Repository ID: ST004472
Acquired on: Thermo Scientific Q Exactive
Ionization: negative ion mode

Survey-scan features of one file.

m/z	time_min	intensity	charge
97.026	15.20	5.8e4	-
635.991	15.21	2.7e5	-
669.478	15.21	2.4e5	-
996.986	15.21	2.3e5	-
621.008	15.21	1.5e5	-
223.054	15.21	5.2e4	-
305.101	15.22	6.9e4	-
874.484	15.24	2.3e5	-
141.235	15.24	1.9e5	-
115.076	15.24	1.8e5	-
576.998	15.24	2.6e5	-
158.939	15.24	2.1e5	-
209.999	15.24	2.1e5	-
701.022	15.24	1.8e5	-
105.989	15.24	1.7e5	-
149.055	15.24	1.7e5	-
933.528	15.24	9.0e4	-
387.113	15.24	8.6e4	-
867.016	15.25	2.8e5	-
728.523	15.25	2.2e5	-
803.961	15.25	2.0e5	-
961.501	15.25	7.6e4	-
226.027	15.26	2.1e5	-
306.196	15.26	1.9e5	-
198.975	15.26	1.7e5	-
456.009	15.26	8.5e4	-
200.054	15.27	2.9e5	-
636.009	15.27	5.1e4	-
124.001	15.28	3.0e5	-
674.538	15.29	3.1e5	-
444.984	15.29	2.4e5	-
82.003	15.29	2.2e5	-
949.018	15.29	2.0e5	-
374.013	15.29	1.8e5	-
880.546	15.29	1.6e5	-
201.020	15.29	8.8e4	-
343.001	15.29	8.3e4	-
757.042	15.30	4.1e5	-
563.012	15.30	3.9e5	-
632.532	15.30	2.7e5	-
662.510	15.30	2.0e5	-
197.048	15.30	1.5e5	-
715.654	15.30	1.4e5	-
783.024	15.30	8.1e4	-
92.034	15.30	7.4e4	-
224.165	15.30	6.7e4	-
97.026	15.30	4.1e4	-
512.986	15.31	3.3e5	-
908.018	15.31	2.1e5	-
85.595	15.31	8.1e4	-
80.925	15.31	6.2e4	-
636.043	15.32	3.2e5	-
867.016	15.32	3.1e5	-
553.988	15.32	2.6e5	2
675.039	15.32	2.6e5	-
387.784	15.32	2.0e5	-
755.993	15.32	2.0e5	-
919.997	15.32	1.9e5	-
388.272	15.32	1.7e5	-
155.027	15.32	9.8e4	-
129.055	15.32	8.2e4	-
472.036	15.33	4.2e5	-
537.016	15.33	4.1e5	-
963.051	15.33	3.1e5	-
662.010	15.34	3.8e5	-
619.019	15.34	3.3e5	-
945.008	15.34	2.4e5	-
635.991	15.34	2.2e5	-
141.235	15.34	1.9e5	-
140.798	15.34	1.5e5	-
470.357	15.34	9.8e4	-
505.767	15.34	6.6e4	-
785.013	15.35	2.4e5	-
800.048	15.35	1.1e5	-
260.998	15.35	7.5e4	-
306.198	15.36	2.0e5	-
212.090	15.36	9.0e4	-
97.026	15.36	4.9e4	-
701.022	15.37	2.7e5	-
714.424	15.37	2.0e5	-
388.275	15.37	1.7e5	-
703.011	15.38	3.8e5	-
632.525	15.38	3.5e5	-
82.003	15.38	2.7e5	-
987.011	15.38	2.3e5	-
908.518	15.38	2.2e5	-
962.549	15.38	1.8e5	-
140.008	15.38	1.6e5	-
783.024	15.38	6.4e4	-
74.024	15.38	5.9e4	-
225.026	15.38	3.3e5	-
616.997	15.38	2.9e5	-
633.546	15.38	2.9e5	-
921.549	15.38	2.5e5	-
714.432	15.38	2.2e5	-
292.003	15.38	2.1e5	-
305.857	15.38	1.9e5	-
942.997	15.38	1.8e5	-
203.032	15.38	1.0e5	-
72.072	15.38	5.8e4	-
93.476	15.38	5.3e4	-
863.006	15.39	3.9e5	-
792.483	15.39	3.2e5	-
118.969	15.39	3.1e5	-
985.508	15.39	3.0e5	-
592.028	15.39	3.0e5	-
769.524	15.39	2.2e5	-
715.647	15.39	1.9e5	-
757.544	15.39	1.6e5	-
504.995	15.39	9.5e4	-
949.019	15.39	9.2e4	-
781.002	15.40	3.1e5	-
826.015	15.40	2.6e5	2
621.008	15.40	2.1e5	-
141.123	15.40	1.9e5	-
456.009	15.40	1.6e5	-
897.496	15.41	3.4e5	-
155.032	15.41	2.6e5	-
140.982	15.41	2.0e5	-
577.548	15.41	1.4e5	-
386.940	15.41	8.0e4	-
797.758	15.41	7.7e4	-
633.537	15.42	3.5e5	-
471.008	15.42	3.4e5	-
974.028	15.42	3.4e5	-
691.185	15.42	2.0e5	-
292.011	15.42	1.8e5	-
222.982	15.42	9.2e4	-
551.448	15.43	4.0e5	-
731.012	15.43	3.3e5	-
813.014	15.43	2.4e5	-
837.996	15.43	2.0e5	-
810.524	15.43	1.8e5	-
833.483	15.44	3.7e5	-
673.027	15.44	2.7e5	-
845.967	15.44	2.2e5	-
703.513	15.44	1.7e5	-
590.967	15.44	1.7e5	-
785.515	15.44	1.6e5	-
97.026	15.44	7.2e4	-
658.975	15.45	3.3e5	-
751.481	15.45	3.3e5	-
82.003	15.45	3.1e5	-
635.990	15.45	2.8e5	-
956.487	15.45	2.5e5	-
945.007	15.45	2.1e5	-
120.020	15.45	1.6e5	-
534.493	15.46	3.6e5	-
594.989	15.46	3.6e5	2
710.479	15.46	3.2e5	-
874.485	15.46	2.2e5	-
412.991	15.46	1.6e5	-
586.973	15.47	3.5e5	-
472.003	15.47	2.5e5	-
429.023	15.47	2.4e5	-
616.997	15.47	2.3e5	-
967.966	15.47	2.1e5	-
884.955	15.47	1.5e5	-
551.974	15.47	5.2e4	-
553.987	15.48	4.1e5	2
512.986	15.48	2.6e5	-
669.478	15.48	2.5e5	-
740.978	15.48	2.5e5	-
885.964	15.48	2.2e5	-
343.001	15.48	1.5e5	-
636.492	15.48	1.3e5	-
181.086	15.48	1.1e5	-
672.970	15.48	6.2e4	-
238.994	15.49	2.4e5	-
721.958	15.49	1.8e5	-
140.798	15.49	1.7e5	-
546.474	15.49	1.2e5	-
283.264	15.49	1.0e5	-
545.972	15.50	3.7e5	-
504.970	15.50	2.3e5	-
802.953	15.50	2.1e5	-
904.984	15.50	1.7e5	-
224.999	15.50	1.6e5	-
180.931	15.50	1.3e5	-
754.973	15.50	1.0e5	-
389.005	15.50	5.4e4	-
322.000	15.50	5.4e4	-
700.953	15.50	5.1e4	-
587.475	15.51	2.1e5	-
494.994	15.51	2.0e5	-
606.970	15.51	1.9e5	-
360.989	15.51	1.9e5	-
576.972	15.51	1.8e5	-
344.812	15.51	1.5e5	-
636.993	15.51	1.4e5	-
227.087	15.51	1.4e5	-
442.992	15.51	1.3e5	-
369.980	15.51	1.2e5	-
720.950	15.51	1.2e5	-
263.149	15.51	9.4e4	-
113.993	15.51	9.0e4	-
404.003	15.51	8.8e4	-
507.007	15.51	4.2e4	-
966.957	15.51	3.9e4	-
201.020	15.52	2.6e5	-
647.970	15.52	1.9e5	-
98.975	15.52	1.1e5	-
639.956	15.52	8.5e4	-
118.041	15.53	1.4e5	-
137.027	15.53	1.3e5	-
183.013	15.53	1.3e5	-
262.876	15.53	1.2e5	-
565.968	15.53	1.1e5	-
524.966	15.53	8.1e4	-
508.964	15.53	8.1e4	-
704.918	15.53	7.4e4	-
180.037	15.53	4.0e5	-
598.954	15.53	3.1e5	-
236.065	15.53	2.9e5	-
185.076	15.53	1.8e5	-
100.010	15.53	1.7e5	-
186.038	15.53	1.4e5	-
267.090	15.53	1.2e5	-
375.179	15.53	1.2e5	-
117.001	15.53	1.1e5	-
215.015	15.53	1.0e5	-
494.969	15.53	9.7e4	-
278.986	15.53	8.9e4	-
688.972	15.53	7.8e4	-
245.097	15.53	7.6e4	-
82.002	15.53	7.2e4	-
123.048	15.53	7.1e4	-
425.004	15.53	7.0e4	-
318.068	15.53	6.8e4	-
340.990	15.53	6.4e4	-
114.936	15.54	2.6e5	-
197.048	15.54	2.3e5	-
260.998	15.54	2.2e5	-
118.051	15.54	1.7e5	-
265.075	15.54	1.4e5	-
299.006	15.54	1.4e5	-
99.037	15.54	1.1e5	-
263.147	15.54	9.2e4	-
557.952	15.54	6.9e4	-
142.966	15.54	6.5e4	-
130.060	15.54	6.3e4	-
554.990	15.54	6.0e4	-
83.025	15.55	2.4e5	-
516.951	15.55	2.1e5	-
141.041	15.55	2.0e5	-
434.948	15.55	1.9e5	-
227.005	15.55	1.4e5	-
104.035	15.55	1.3e5	-
181.087	15.55	1.3e5	-
352.213	15.55	1.2e5	-
101.006	15.55	1.1e5	-
74.023	15.55	9.6e4	-
140.990	15.55	9.3e4	-
93.046	15.55	6.2e4	-
426.961	15.55	5.7e4	-
141.051	15.55	5.6e4	-
235.181	15.56	1.1e5	-
156.998	15.56	1.1e5	-
262.877	15.56	7.6e4	-
141.053	15.56	7.4e4	-
344.812	15.56	6.2e4	-
451.983	15.57	7.9e4	-
283.023	15.57	6.4e4	-
157.994	15.57	6.3e4	-
463.012	15.57	5.9e4	-
556.944	15.57	5.3e4	-
219.175	15.57	5.2e4	-
101.010	15.57	4.9e4	-
97.026	15.57	4.5e4	-
135.945	15.57	4.5e4	-
786.921	15.57	4.5e4	-
100.004	15.57	3.9e4	-
196.994	15.58	3.9e5	-
141.036	15.58	3.7e5	-
283.028	15.58	8.6e4	-
257.015	15.58	4.7e4	-
166.993	15.58	4.4e4	-
234.150	15.58	4.3e4	-
258.986	15.59	1.4e5	-
149.944	15.59	7.9e4	-
141.044	15.59	6.7e4	-
225.169	15.59	6.1e4	-
483.965	15.59	5.7e4	-
197.994	15.59	4.7e4	-
167.071	15.59	4.4e4	-
249.955	15.59	4.2e4	-
128.045	15.59	4.0e4	-
140.998	15.60	3.0e5	-
106.041	15.60	1.2e5	-
99.038	15.60	1.1e5	-
158.989	15.60	8.7e4	-
103.956	15.60	4.5e4	-
246.857	15.60	3.9e4	-
154.947	15.61	2.5e5	-
278.000	15.61	1.8e5	-
104.035	15.61	1.7e5	-
313.931	15.61	1.0e5	-
232.979	15.61	6.9e4	-
162.940	15.61	5.3e4	-
173.957	15.61	4.7e4	-
239.059	15.61	3.9e4	-
77.015	15.61	3.8e4	-
224.165	15.62	4.0e5	-
235.953	15.62	2.1e5	-
148.970	15.62	1.2e5	-
293.999	15.62	9.0e4	-
141.054	15.62	5.5e4	-
355.978	15.62	5.2e4	-
89.043	15.62	4.4e4	-
232.924	15.62	4.3e4	-
174.954	15.62	3.9e4	-
101.981	15.63	3.8e5	-
352.945	15.63	2.1e5	-
147.946	15.63	1.4e5	-
147.962	15.63	7.5e4	-
239.040	15.63	6.8e4	-
344.958	15.63	5.8e4	-
248.986	15.63	4.7e4	-
141.124	15.63	4.7e4	-
232.965	15.63	3.7e4	-
85.999	15.64	1.9e5	-
126.859	15.64	5.7e4	-
622.915	15.64	4.9e4	-
347.990	15.64	4.7e4	-
87.009	15.64	4.6e4	-
248.072	15.64	4.4e4	-
116.972	15.65	2.8e5	-
132.923	15.65	9.6e4	-
287.977	15.65	4.3e4	-
141.235	15.65	4.2e4	-
115.921	15.66	1.3e5	-
196.073	15.66	5.7e4	-
130.060	15.66	5.4e4	-
141.196	15.66	5.1e4	-
213.186	15.66	4.3e4	-
236.953	15.67	3.3e5	-
101.981	15.67	3.0e5	-
270.942	15.67	1.9e5	-
160.935	15.67	1.6e5	-
159.939	15.67	1.5e5	-
96.976	15.67	1.4e5	-
195.905	15.67	1.1e5	-
135.971	15.67	1.0e5	-
118.927	15.67	7.1e4	-
313.171	15.67	6.3e4	-
304.855	15.67	5.9e4	-
183.069	15.67	5.7e4	-
143.071	15.67	5.3e4	-
237.953	15.67	4.2e4	-
192.911	15.67	4.1e4	-
196.983	15.67	4.0e4	-
117.929	15.68	2.8e5	-
99.926	15.68	2.0e5	-
255.233	15.68	2.0e5	1
114.934	15.68	1.3e5	-
141.966	15.68	1.2e5	-
98.975	15.68	9.3e4	-
262.955	15.68	6.6e4	-
140.798	15.68	5.2e4	-
177.983	15.68	3.7e4	-
127.996	15.69	2.9e5	-
76.970	15.69	1.3e5	-
82.003	15.69	4.6e4	-
392.938	15.70	6.9e4	-
188.939	15.70	6.6e4	-
157.994	15.70	5.7e4	-
176.044	15.70	4.2e4	-
474.940	15.70	4.0e4	-
100.985	15.71	1.4e5	-
180.932	15.71	5.3e4	-
126.951	15.71	4.5e4	-
126.860	15.71	4.5e4	-
103.022	15.71	4.2e4	-
140.993	15.73	8.6e4	-
174.934	15.73	4.2e4	-
140.998	15.74	1.3e5	-
134.973	15.74	5.6e4	-
180.066	15.74	4.3e4	-
130.060	15.75	5.6e4	-
125.900	15.76	3.0e5	-
140.992	15.76	6.2e4	-
141.000	15.78	7.3e4	-
77.015	15.78	4.0e4	-
125.900	15.80	2.9e5	-
125.899	15.80	2.0e5	-
140.997	15.80	9.0e4	-
186.103	15.81	1.0e5	-
141.036	15.82	1.2e5	-
162.960	15.82	1.1e5	-
458.909	15.83	4.2e4	-
140.991	15.84	5.6e4	-
76.970	15.85	1.3e5	-
136.052	15.85	4.9e4	-
141.029	15.86	1.4e5	-
188.905	15.86	6.9e4	-
130.060	15.86	4.0e4	-
367.047	15.87	4.1e4	-
144.975	15.88	9.0e4	-
310.935	15.88	8.8e4	-
77.015	15.88	5.3e4	-
